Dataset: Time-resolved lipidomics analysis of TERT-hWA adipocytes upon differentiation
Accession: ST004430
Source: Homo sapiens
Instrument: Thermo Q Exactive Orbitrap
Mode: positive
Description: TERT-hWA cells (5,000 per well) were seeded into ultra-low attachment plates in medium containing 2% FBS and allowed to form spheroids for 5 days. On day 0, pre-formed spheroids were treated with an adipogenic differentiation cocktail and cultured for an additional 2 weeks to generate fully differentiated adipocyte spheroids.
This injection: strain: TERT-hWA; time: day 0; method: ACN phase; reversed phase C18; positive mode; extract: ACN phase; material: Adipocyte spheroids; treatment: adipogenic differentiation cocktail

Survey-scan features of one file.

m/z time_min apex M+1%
567.8924 5.37 3.1e4 -
357.3004 5.37 3.0e4 -
373.1397 5.42 6.3e4 -
326.2540 5.42 3.2e4 -
317.8859 5.46 4.2e4 -
480.3897 5.46 4.1e4 -
379.2823 5.46 3.9e4 -
310.9132 5.46 3.6e4 -
442.8270 5.46 3.4e4 -
330.2281 5.46 3.3e4 -
495.8340 5.46 3.3e4 -
524.4529 5.50 1.6e5 -
328.3212 5.50 1.4e5 -
691.4186 5.50 3.2e4 -
316.1756 5.50 2.9e4 -
413.2438 5.55 5.5e4 -
834.7655 5.55 4.4e4 -
427.8471 5.55 4.0e4 -
620.7759 5.55 3.9e4 -
388.2547 5.55 3.3e4 -
295.1523 5.55 3.2e4 -
332.8402 5.55 3.0e4 -
819.5180 5.59 5.1e4 -
391.3188 5.59 4.6e4 -
464.3948 5.59 4.2e4 -
299.1470 5.59 3.4e4 -
328.2484 5.59 3.3e4 -
725.4029 5.59 3.0e4 -
480.4264 5.64 1.5e5 -
392.2665 5.64 4.3e4 -
449.3385 5.64 3.8e4 -
271.2270 5.64 3.3e4 -
426.8421 5.68 1.3e5 -
310.3106 5.68 8.1e4 -
478.3534 5.68 7.3e4 -
318.2279 5.68 5.8e4 -
798.5919 5.68 5.2e4 -
481.2550 5.68 5.0e4 -
261.1488 5.68 4.4e4 -
502.4108 5.68 3.0e4 -
